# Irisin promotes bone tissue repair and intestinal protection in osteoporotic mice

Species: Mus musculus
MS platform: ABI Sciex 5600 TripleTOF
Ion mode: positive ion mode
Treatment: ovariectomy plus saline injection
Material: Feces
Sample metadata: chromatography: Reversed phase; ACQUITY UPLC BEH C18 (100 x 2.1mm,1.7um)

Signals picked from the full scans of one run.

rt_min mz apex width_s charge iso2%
9.69 433.2652 6.4e5 38 - -
9.70 804.5509 1.4e6 100 - -
9.71 91.5051 1.4e6 37 - -
9.72 90.5074 3.2e6 20 - -
9.72 418.7478 1.4e6 67 1 -
9.72 132.5312 7.2e5 42 - -
9.73 432.7637 1.1e6 42 - -
9.74 140.1433 4.8e6 95 - -
9.74 109.5218 1.2e6 54 - -
9.76 115.9642 6.5e5 39 - -
9.82 112.5198 1.3e6 39 - -
9.82 128.1384 6.3e5 12 - -
9.85 805.5547 6.8e5 72 - -
9.86 126.1278 4.8e6 35 - -
9.92 113.1075 2.1e6 28 - -
9.93 140.1433 6.3e6 11 - -
9.94 102.0916 5.5e6 50 - -
9.94 100.1158 2.3e6 15 - -
9.96 99.0141 1.2e6 25 - -
9.99 100.1088 2.0e6 6 - -
10.00 86.0969 6.6e6 31 - -
10.00 99.5127 2.9e6 26 - -
10.00 90.5074 2.2e6 27 - -
10.02 126.1278 6.6e6 12 - -
10.02 88.5095 6.0e5 27 - -
10.05 83.0609 3.6e6 3 - -
10.05 113.0711 1.5e6 4 - -
10.06 86.0970 6.3e6 4 - -
10.08 136.0215 4.4e6 50 - -
10.08 284.2947 6.3e5 15 - -
10.09 109.0226 2.1e6 77 - -
10.11 99.0141 1.0e6 26 - -
10.12 128.1385 1.1e6 24 - -
10.12 142.1538 7.0e5 10 - -
10.13 86.0970 6.7e6 5 - -
10.19 112.0872 6.6e5 5 - -
10.20 85.0765 5.1e6 4 - -
10.20 101.1185 6.9e5 34 - -
10.20 98.0934 6.0e5 3 - -
10.21 113.0711 3.1e6 2 - -
10.21 100.0639 2.7e6 4 - -
10.21 85.0401 2.7e6 6 - -
10.21 123.0790 2.6e6 6 1 22
10.21 99.0558 2.2e6 4 - -
10.21 81.0453 9.9e5 6 - -
10.22 85.0766 4.0e6 2 - -
10.27 256.2636 1.1e6 16 1 -
10.27 128.1391 1.1e6 28 - -
10.28 85.0765 6.5e6 12 1 -
10.28 83.0609 5.5e6 3 - -
10.28 101.0348 2.0e6 3 - -
10.28 76.0399 1.7e6 8 - -
10.28 101.0711 1.5e6 3 - -
10.28 115.0504 1.0e6 8 - -
10.28 110.0714 7.9e5 7 - -
10.28 112.0872 6.6e5 3 - -
10.28 97.0765 6.5e5 3 - -
10.32 102.0916 6.8e6 64 - -
10.32 136.0215 4.8e6 15 - -
10.32 110.5219 2.5e6 82 - -
10.33 153.1335 6.5e5 20 - -
10.34 85.0482 9.2e5 183 - -
10.35 87.0922 3.7e6 36 - -
10.36 136.0215 4.6e6 5 - -
10.36 100.1092 2.4e6 7 - -
10.37 128.1388 1.2e6 19 - -
10.42 123.0797 2.0e6 3 - -
10.42 113.0711 1.8e6 3 - -
10.42 99.0558 1.4e6 4 - -
10.42 139.0745 1.2e6 3 - -
10.42 81.0453 7.6e5 3 - -
10.43 100.1089 2.8e6 5 - -
10.43 153.1322 6.9e5 31 - -
10.44 85.0767 3.9e6 4 - -
10.45 87.0922 4.0e6 10 - -
10.47 75.1004 1.7e6 47 - -
10.52 140.0819 3.4e6 4 - -
10.52 110.0715 9.5e5 6 - -
10.54 113.0712 4.1e6 2 - -
10.54 101.0349 4.0e6 3 - -
10.54 123.0794 3.4e6 4 - -
10.54 101.0712 3.1e6 3 - -
10.54 85.0402 3.1e6 3 - -
10.54 99.0559 1.6e6 5 - -
10.54 100.0959 1.5e6 8 - -
10.54 115.0505 1.5e6 6 - -
10.54 112.0508 1.4e6 4 - -
10.54 97.0766 9.6e5 3 - -
10.54 112.0872 9.6e5 5 - -
10.54 126.1028 8.6e5 3 - -
10.54 81.0453 7.0e5 6 - -
10.55 98.0936 8.8e5 10 - -
10.56 128.1392 1.3e6 4 - -
10.59 88.0762 4.6e6 112 - -
10.59 100.1158 3.4e6 12 - -
10.59 100.1092 2.7e6 15 - -
10.60 136.0216 4.8e6 98 - -
10.60 87.0922 4.3e6 5 - -
10.62 85.0402 2.7e6 4 - -
10.62 140.0819 2.1e6 4 - -
10.62 123.0795 2.0e6 4 - -
10.62 99.0558 1.8e6 6 - -
10.62 100.0640 1.8e6 6 - -
10.62 81.0453 1.0e6 6 - -
10.62 100.0965 8.8e5 5 - -
10.63 83.0610 5.4e6 3 - -
10.63 113.0712 4.0e6 3 - -
10.65 128.1389 1.4e6 21 - -
10.65 142.1543 1.2e6 32 - -
10.66 87.0922 5.2e6 9 - -
10.66 537.5355 1.4e6 64 - -
10.66 361.2222 9.5e5 142 - -
10.66 663.4532 9.4e5 34 - -
10.67 101.0348 5.0e6 6 - -
10.67 101.0712 3.1e6 3 - -
10.67 76.0399 1.8e6 7 - -
10.67 115.0504 1.4e6 5 - -
10.69 142.1649 6.7e5 32 - -
10.73 101.0348 3.5e6 2 - -
10.73 565.5665 1.1e6 79 - -
10.74 85.0402 3.6e6 4 - -
10.74 100.0640 3.2e6 3 - -
10.74 99.0558 1.3e6 3 - -
10.78 322.3051 1.4e6 64 - -
10.78 128.1390 1.3e6 15 - -
10.78 145.1336 9.7e5 166 - -
10.78 217.1048 9.6e5 146 - -
10.78 763.5619 7.2e5 44 - -
10.78 482.9538 5.9e5 45 - -
10.79 129.1407 6.6e5 11 - -
10.81 322.6395 9.9e5 95 - -
10.83 171.1493 4.8e6 182 - -
10.84 128.1390 1.4e6 13 - -
10.85 112.0508 1.3e6 3 - -
10.85 143.1067 8.4e5 11 - -
10.86 87.0922 4.8e6 6 - -
10.86 140.0818 2.7e6 2 - -
10.87 94.0656 1.3e6 170 - -
10.87 142.1534 9.6e5 29 - -
10.87 98.0936 9.4e5 9 - -
10.87 123.0808 8.0e5 9 - -
10.87 142.1650 7.9e5 8 - -
10.90 112.0873 7.5e5 6 - -
10.91 113.0712 5.3e6 3 - -
10.91 101.0349 5.1e6 3 - -
10.91 85.0402 3.4e6 3 - -
10.91 99.0558 2.2e6 3 - -
10.91 81.0453 1.2e6 5 - -
10.91 97.0766 9.3e5 4 - -
10.92 140.0818 3.3e6 3 - -
10.92 115.0504 1.7e6 4 - -
10.92 112.0508 1.7e6 6 - -
10.92 110.0715 1.3e6 9 - -
10.92 128.1390 1.3e6 8 - -
10.92 125.0842 1.2e6 8 - -
10.92 121.0652 8.5e5 5 - -
10.92 126.1028 8.0e5 9 - -
10.94 75.1004 2.1e6 18 - -
10.94 110.5219 1.4e6 18 - -
10.95 95.0860 8.9e5 11 - -
10.95 153.1278 7.6e5 6 - -
10.97 679.5481 7.0e5 23 - -
10.98 85.0846 4.0e6 68 - -
10.99 128.1386 1.4e6 10 - -
11.00 113.0712 5.5e6 2 - -
11.00 85.0848 3.4e6 3 - -
11.00 85.0402 3.2e6 4 - -
11.00 76.0400 3.1e6 5 - -
11.00 100.0640 2.1e6 6 - -
11.00 81.0453 1.8e6 6 - -
11.00 115.0504 1.7e6 6 - -
11.00 139.0744 1.4e6 3 - -
11.00 156.0769 8.0e5 9 - -
11.01 101.0348 4.2e6 2 - -
11.01 140.0819 3.3e6 6 - -
11.01 123.0792 3.0e6 6 - -
11.01 101.0712 2.7e6 4 - -
11.01 112.0508 1.1e6 4 - -
11.01 125.0843 9.1e5 4 - -
11.01 121.0651 6.8e5 5 - -
11.01 101.0600 6.3e5 9 - -
11.04 128.1474 1.3e6 18 - -
11.04 153.1452 6.0e5 38 - -
11.06 100.0960 1.6e6 11 - -
11.07 88.1126 3.1e6 68 - -
11.07 129.1407 7.7e5 29 - -
11.07 100.1047 6.5e5 3 - -
11.08 425.2148 2.4e6 34 1 -
11.08 449.2871 1.6e6 30 - -
11.08 444.3320 1.4e6 64 1 -
11.08 142.1534 1.3e6 11 - -
11.08 122.0966 8.7e5 147 - -
11.09 532.3846 3.1e6 48 1 -
11.09 620.4369 2.5e6 44 - -
11.09 664.4623 1.9e6 52 1 14
11.09 128.1386 1.7e6 9 - -
11.09 537.3398 1.1e6 48 - -
11.09 625.3919 9.3e5 16 - -
11.09 448.2905 8.1e5 25 - -
11.11 576.4106 3.1e6 45 1 9
